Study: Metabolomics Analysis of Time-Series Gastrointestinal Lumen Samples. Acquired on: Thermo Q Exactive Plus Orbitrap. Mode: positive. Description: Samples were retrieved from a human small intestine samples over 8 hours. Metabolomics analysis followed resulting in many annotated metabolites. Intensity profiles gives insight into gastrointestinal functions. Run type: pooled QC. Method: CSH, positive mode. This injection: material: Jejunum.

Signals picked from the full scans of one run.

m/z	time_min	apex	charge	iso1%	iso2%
420.406	3.95	1.2e5	-	-	-
214.151	3.95	4.4e5	-	-	-
135.102	3.97	5.3e5	-	-	-
252.047	3.97	1.4e5	-	-	-
430.245	3.97	1.8e5	-	-	-
540.892	3.97	1.8e5	-	-	-
214.033	3.98	6.7e5	-	-	-
214.113	3.99	2.1e5	-	-	-
214.065	3.99	1.9e5	-	-	-
278.894	4.00	2.0e5	-	-	-
196.160	4.00	1.7e5	-	-	-
220.052	4.00	1.4e5	-	-	-
288.923	4.00	5.7e5	-	-	-
472.904	4.00	2.3e5	-	-	-
803.546	4.00	2.2e5	-	-	-
457.273	4.00	1.5e5	1	18	-
937.583	4.00	1.4e5	-	-	-
962.676	4.02	4.3e5	1	58	23
294.940	4.02	2.0e5	-	-	-
198.196	4.02	1.5e5	-	-	-
466.887	4.02	1.4e5	-	-	-
217.106	4.02	1.3e5	-	-	-
214.146	4.03	6.1e5	-	-	-
242.122	4.03	2.3e5	-	-	-
196.181	4.03	1.8e5	-	-	-
346.882	4.03	1.3e5	-	-	-
135.102	4.05	5.9e5	-	-	-
736.554	4.05	1.7e5	1	46	-
729.581	4.06	4.0e5	1	56	19
214.037	4.06	4.0e5	-	-	-
460.417	4.07	1.5e5	-	-	-
397.384	4.07	8.2e5	1	34	5
139.124	4.07	6.5e5	-	-	-
594.475	4.07	6.2e5	1	36	-
667.419	4.07	5.5e5	1	50	-
1175.873	4.07	5.0e5	1	99	38
142.004	4.07	3.4e5	-	-	-
214.110	4.07	3.1e5	-	-	-
615.405	4.07	2.3e5	1	50	-
714.569	4.07	1.8e5	-	-	-
488.448	4.07	1.6e5	-	-	-
414.302	4.07	1.5e5	-	-	-
475.464	4.08	5.0e5	1	41	-
489.480	4.08	3.8e5	1	32	-
433.417	4.08	3.8e5	1	37	-
796.526	4.08	1.6e5	1	26	-
214.068	4.08	1.6e5	-	-	-
716.569	4.09	2.1e5	-	-	-
481.378	4.09	1.2e5	-	-	-
989.709	4.10	1.4e5	-	-	-
225.210	4.13	1.9e5	-	-	-
604.451	4.15	3.0e5	1	49	-
562.404	4.15	2.9e5	1	42	-
618.467	4.15	2.8e5	1	46	-
214.113	4.15	1.5e5	-	-	-
742.541	4.16	7.0e5	1	50	17
738.507	4.16	4.5e5	1	39	8
760.490	4.16	3.2e5	1	49	-
306.280	4.16	3.1e5	-	-	-
517.346	4.16	2.9e5	1	37	-
764.524	4.16	1.7e5	1	59	-
828.477	4.16	1.4e5	-	-	-
336.252	4.16	1.3e5	-	-	-
786.505	4.16	1.3e5	-	-	-
698.515	4.16	1.3e5	-	-	-
729.581	4.17	3.0e5	1	53	-
734.536	4.17	2.1e5	1	46	-
712.554	4.17	8.0e5	1	53	14
694.543	4.17	1.5e5	1	54	-
756.518	4.17	1.4e5	1	57	-
214.036	4.18	4.9e5	-	-	-
214.031	4.20	6.0e5	-	-	-
214.068	4.20	1.4e5	-	-	-
534.874	4.20	1.3e5	-	-	-
159.027	4.20	1.3e5	-	-	-
675.546	4.21	2.6e5	1	33	-
776.235	4.21	1.8e5	1	47	43
252.047	4.21	1.3e5	-	-	-
786.505	4.22	1.5e5	1	51	-
356.911	4.23	2.8e5	-	-	-
430.245	4.23	1.4e5	-	-	-
398.899	4.24	1.4e5	-	-	-
346.882	4.26	1.5e5	-	-	-
601.447	4.26	2.6e5	1	42	-
420.887	4.27	2.5e5	-	-	-
712.554	4.27	2.5e5	-	-	-
214.036	4.28	4.8e5	-	-	-
142.997	4.28	2.4e5	-	-	-
336.252	4.28	1.5e5	-	-	-
239.226	4.28	1.3e5	-	-	-
414.870	4.28	1.2e5	-	-	-
430.915	4.29	4.3e5	-	-	-
218.921	4.29	1.8e5	-	-	-
424.898	4.29	1.8e5	-	-	-
214.957	4.29	1.7e5	-	-	-
213.229	4.29	1.7e5	-	-	-
488.874	4.29	1.5e5	-	-	-
804.554	4.30	1.8e5	-	-	-
608.879	4.30	1.2e5	-	-	-
340.359	4.30	2.7e5	-	-	-
318.242	4.30	1.9e5	-	-	-
869.652	4.31	6.2e5	1	52	16
701.563	4.31	1.2e5	-	-	-
497.347	4.31	1.2e5	-	-	-
751.323	4.32	2.1e5	-	-	-
444.406	4.32	1.5e5	-	-	-
214.064	4.32	1.4e5	-	-	-
683.335	4.32	1.3e5	-	-	-
196.181	4.33	1.8e5	-	-	-
609.331	4.33	1.6e5	-	-	-
678.510	4.33	1.5e5	-	-	-
422.328	4.33	1.3e5	-	-	-
541.344	4.33	1.3e5	-	-	-
366.374	4.33	6.1e5	1	24	-
480.396	4.33	2.2e5	-	-	-
198.197	4.33	1.5e5	-	-	-
180.103	4.33	1.3e5	-	-	-
228.106	4.34	2.4e5	-	-	-
214.068	4.34	2.2e5	-	-	-
214.116	4.34	1.8e5	-	-	-
214.033	4.35	6.4e5	-	-	-
530.480	4.35	4.9e5	1	38	-
537.332	4.35	4.6e5	1	28	32
615.348	4.35	4.2e5	1	31	-
748.558	4.35	3.2e5	1	51	-
810.576	4.35	2.7e5	1	48	-
350.255	4.35	2.6e5	-	-	-
236.168	4.35	2.3e5	-	-	-
582.373	4.35	2.0e5	-	-	-
624.420	4.35	2.0e5	-	-	-
710.494	4.35	1.9e5	1	57	-
466.300	4.35	1.8e5	-	-	-
677.319	4.35	1.6e5	-	-	-
638.437	4.35	1.4e5	-	-	-
159.027	4.35	1.3e5	-	-	-
140.069	4.35	1.3e5	-	-	-
214.145	4.36	5.2e5	-	-	-
780.557	4.36	2.1e5	1	57	-
472.475	4.36	2.0e5	-	-	-
494.413	4.36	1.9e5	-	-	-
416.375	4.36	1.6e5	-	-	-
429.374	4.36	7.2e5	1	31	-
198.177	4.37	2.3e5	-	-	-
925.753	4.37	2.2e5	1	66	-
472.438	4.39	6.3e5	1	33	-
469.367	4.39	5.3e5	1	39	-
514.485	4.39	2.0e5	-	-	-
135.102	4.40	5.8e5	1	8	-
390.338	4.40	5.1e5	1	22	-
427.380	4.40	4.4e5	1	24	-
362.928	4.40	4.4e5	-	-	-
449.362	4.40	3.3e5	-	-	-
444.407	4.40	3.3e5	1	41	-
450.361	4.40	1.7e5	-	-	-
528.501	4.40	1.3e5	-	-	-
435.396	4.40	2.8e5	-	-	-
431.354	4.40	2.5e5	-	-	-
442.356	4.40	1.7e5	-	-	-
144.175	4.40	1.3e5	-	-	-
198.196	4.40	1.2e5	-	-	-
198.178	4.42	2.7e5	-	-	-
804.553	4.42	1.6e5	-	-	-
758.534	4.43	1.5e5	-	-	-
772.552	4.44	1.8e5	1	58	-
414.302	4.44	1.2e5	-	-	-
754.541	4.45	1.9e5	-	-	-
736.551	4.45	1.7e5	1	56	-
447.349	4.46	8.4e5	1	35	-
534.454	4.46	3.2e5	1	45	-
198.197	4.46	1.4e5	-	-	-
469.331	4.46	6.7e5	1	30	-
356.911	4.46	3.1e5	-	-	-
548.469	4.46	2.6e5	1	40	-
457.310	4.46	1.4e5	-	-	-
214.032	4.47	6.3e5	-	-	-
441.335	4.47	1.7e5	-	-	-
414.870	4.48	1.3e5	-	-	-
352.899	4.49	2.4e5	-	-	-
540.892	4.49	2.1e5	-	-	-
534.874	4.49	1.7e5	-	-	-
252.047	4.49	1.5e5	-	-	-
260.152	4.49	1.2e5	-	-	-
462.148	4.50	3.1e5	-	-	-
463.149	4.50	1.5e5	-	-	-
803.546	4.50	1.4e5	-	-	-
258.151	4.50	1.2e5	-	-	-
214.149	4.52	6.7e5	-	-	-
214.030	4.52	3.5e5	-	-	-
730.541	4.52	5.7e5	1	55	11
688.554	4.52	3.6e5	1	71	13
297.291	4.53	1.6e5	-	-	-
570.550	4.53	1.5e5	-	-	-
214.110	4.54	3.1e5	-	-	-
718.541	4.54	2.9e5	1	53	-
696.543	4.55	1.6e5	-	-	-
436.329	4.57	1.5e5	-	-	-
826.522	4.57	1.4e5	1	67	-
758.533	4.58	4.7e5	1	54	10
759.628	4.58	2.2e5	1	58	-
135.102	4.59	6.6e5	-	-	-
